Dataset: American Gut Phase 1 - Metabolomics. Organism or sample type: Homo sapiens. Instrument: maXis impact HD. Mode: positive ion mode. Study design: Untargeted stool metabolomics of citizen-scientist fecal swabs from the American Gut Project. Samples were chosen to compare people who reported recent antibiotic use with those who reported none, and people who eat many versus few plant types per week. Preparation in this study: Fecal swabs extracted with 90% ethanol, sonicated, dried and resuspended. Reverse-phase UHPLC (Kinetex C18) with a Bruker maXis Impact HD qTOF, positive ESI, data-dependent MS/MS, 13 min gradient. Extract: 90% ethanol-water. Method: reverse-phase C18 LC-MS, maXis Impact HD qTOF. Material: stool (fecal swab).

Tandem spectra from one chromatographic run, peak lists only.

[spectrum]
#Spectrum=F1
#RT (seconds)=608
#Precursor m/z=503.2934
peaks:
89.063 ... 32
184.886 ... 21
266.003 ... 28
399.227 ... 22
457.272 ... 55
458.275 ... 33
467.210 ... 30
501.338 ... 93
501.376 ... 100
501.542 ... 21

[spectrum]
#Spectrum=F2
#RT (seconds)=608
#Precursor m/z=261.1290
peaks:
82.946 ... 5
90.980 ... 6
122.982 ... 8
125.032 ... 6
177.079 ... 4
192.893 ... 6
193.036 ... 6
200.129 ... 6
261.128 ... 100

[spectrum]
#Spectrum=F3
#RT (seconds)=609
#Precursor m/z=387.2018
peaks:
158.966 ... 11
254.983 ... 7
316.984 ... 8
319.224 ... 7
341.191 ... 21
363.203 ... 9
385.096 ... 7
385.255 ... 48
385.297 ... 15
387.198 ... 100

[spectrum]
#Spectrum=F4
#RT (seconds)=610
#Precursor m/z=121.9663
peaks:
103.953 ... 4
121.966 ... 100

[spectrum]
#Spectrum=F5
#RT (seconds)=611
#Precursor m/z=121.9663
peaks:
121.941 ... 4
121.966 ... 100
122.097 ... 6

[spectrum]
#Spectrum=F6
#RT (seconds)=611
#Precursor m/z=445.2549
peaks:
80.950 ... 14
126.018 ... 15
147.015 ... 12
256.268 ... 22
283.169 ... 13
359.044 ... 14
398.726 ... 15
399.234 ... 18
443.296 ... 99
443.333 ... 100

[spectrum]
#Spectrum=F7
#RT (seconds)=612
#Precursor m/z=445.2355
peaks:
147.006 ... 6
233.023 ... 6
345.280 ... 7
385.073 ... 5
399.236 ... 8
399.312 ... 6
400.229 ... 7
443.295 ... 51
443.340 ... 41
445.241 ... 100

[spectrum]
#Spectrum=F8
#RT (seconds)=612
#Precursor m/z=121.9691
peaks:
108.948 ... 1
121.966 ... 100

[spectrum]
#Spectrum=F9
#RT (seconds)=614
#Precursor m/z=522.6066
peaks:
223.052 ... 21
270.322 ... 23
271.318 ... 21
297.085 ... 33
404.039 ... 27
453.237 ... 32
479.328 ... 100
480.342 ... 34
501.322 ... 22
520.592 ... 38

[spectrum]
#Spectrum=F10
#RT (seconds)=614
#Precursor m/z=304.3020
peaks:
91.056 ... 43
151.012 ... 24
158.086 ... 24
190.020 ... 58
214.215 ... 18
238.036 ... 28
258.005 ... 35
259.005 ... 18
302.307 ... 22
304.300 ... 100

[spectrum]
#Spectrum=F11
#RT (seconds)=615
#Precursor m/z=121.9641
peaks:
79.275 ... 5
103.954 ... 3
121.967 ... 100

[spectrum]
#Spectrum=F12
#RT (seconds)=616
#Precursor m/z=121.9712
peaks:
121.966 ... 100
122.060 ... 2
122.096 ... 6

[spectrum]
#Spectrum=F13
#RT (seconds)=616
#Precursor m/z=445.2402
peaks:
81.061 ... 9
117.092 ... 8
166.086 ... 7
226.955 ... 14
238.957 ... 10
249.171 ... 12
443.228 ... 16
443.307 ... 31
443.324 ... 33
445.242 ... 100

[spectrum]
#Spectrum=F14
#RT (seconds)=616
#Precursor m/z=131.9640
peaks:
86.096 ... 21
121.967 ... 100
123.970 ... 9
131.962 ... 17

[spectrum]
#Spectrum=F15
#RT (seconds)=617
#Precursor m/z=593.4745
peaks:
190.015 ... 6
221.133 ... 5
243.990 ... 6
311.319 ... 5
533.022 ... 5
590.350 ... 10
590.387 ... 8
591.370 ... 9
591.412 ... 6
593.475 ... 100

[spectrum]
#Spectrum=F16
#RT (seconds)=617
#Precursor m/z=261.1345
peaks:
90.978 ... 100
126.028 ... 100
132.082 ... 40
160.076 ... 49
191.902 ... 87

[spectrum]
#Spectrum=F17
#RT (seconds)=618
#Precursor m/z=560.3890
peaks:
217.950 ... 20
253.102 ... 22
254.060 ... 37
279.291 ... 21
282.310 ... 21
288.943 ... 23
370.420 ... 29
402.227 ... 20
474.229 ... 22
560.381 ... 100

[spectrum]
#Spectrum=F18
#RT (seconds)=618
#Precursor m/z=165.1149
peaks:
83.060 ... 17
84.046 ... 10
124.086 ... 80
125.073 ... 11
136.087 ... 12
138.072 ... 16
148.086 ... 30
149.106 ... 12
165.112 ... 100

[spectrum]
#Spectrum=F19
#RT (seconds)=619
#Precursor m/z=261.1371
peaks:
90.981 ... 100
91.984 ... 67
92.981 ... 64
121.077 ... 53
201.021 ... 56
205.119 ... 69
217.154 ... 44
259.109 ... 64

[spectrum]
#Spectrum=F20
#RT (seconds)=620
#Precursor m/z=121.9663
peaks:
83.061 ... 4
121.967 ... 100

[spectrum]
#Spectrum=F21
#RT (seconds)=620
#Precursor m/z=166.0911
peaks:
83.058 ... 3
84.062 ... 4
124.058 ... 4
124.086 ... 100
148.081 ... 5
149.073 ... 4

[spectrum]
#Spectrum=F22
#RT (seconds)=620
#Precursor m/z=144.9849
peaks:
121.966 ... 100
123.964 ... 3
131.962 ... 10
144.982 ... 36

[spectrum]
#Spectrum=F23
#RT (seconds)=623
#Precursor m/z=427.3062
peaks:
165.092 ... 5
190.024 ... 5
190.994 ... 7
208.973 ... 6
229.167 ... 7
234.017 ... 7
289.254 ... 6
361.143 ... 6
380.308 ... 5
427.301 ... 100

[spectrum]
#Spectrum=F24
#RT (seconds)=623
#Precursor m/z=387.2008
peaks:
172.992 ... 5
201.074 ... 6
216.922 ... 5
219.005 ... 4
296.307 ... 5
321.111 ... 4
345.943 ... 6
385.250 ... 17
385.297 ... 12
387.198 ... 100

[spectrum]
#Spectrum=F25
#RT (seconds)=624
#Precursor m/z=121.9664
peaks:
106.068 ... 2
121.967 ... 100

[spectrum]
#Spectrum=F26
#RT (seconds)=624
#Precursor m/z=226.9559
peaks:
86.060 ... 4
90.977 ... 100
91.980 ... 5
112.074 ... 4
158.965 ... 47
159.967 ... 10
172.072 ... 4
184.030 ... 8
200.090 ... 6
208.127 ... 7

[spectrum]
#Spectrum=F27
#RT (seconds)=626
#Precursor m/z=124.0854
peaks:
83.061 ... 1
97.078 ... 1
121.968 ... 1
124.087 ... 100

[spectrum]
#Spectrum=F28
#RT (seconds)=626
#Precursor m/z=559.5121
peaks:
170.027 ... 8
226.950 ... 19
254.047 ... 11
472.192 ... 8
515.304 ... 10
520.265 ... 8
556.398 ... 9
556.457 ... 17
557.387 ... 9
559.516 ... 100

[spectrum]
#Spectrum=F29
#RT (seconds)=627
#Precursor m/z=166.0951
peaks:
84.046 ... 14
123.884 ... 7
124.059 ... 7
124.088 ... 100
125.071 ... 7
125.088 ... 12
138.081 ... 8
138.105 ... 9
148.086 ... 17
149.085 ... 8

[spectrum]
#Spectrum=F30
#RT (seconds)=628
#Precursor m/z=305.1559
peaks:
104.009 ... 8
147.012 ... 7
168.033 ... 13
170.031 ... 11
190.015 ... 10
191.020 ... 7
241.970 ... 7
288.243 ... 6
303.138 ... 26
305.156 ... 100

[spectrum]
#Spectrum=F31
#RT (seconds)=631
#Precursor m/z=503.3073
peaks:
170.090 ... 57
262.138 ... 47
274.223 ... 52
293.295 ... 48
332.953 ... 52
457.241 ... 69
457.274 ... 86
463.002 ... 50
501.230 ... 67
501.351 ... 100
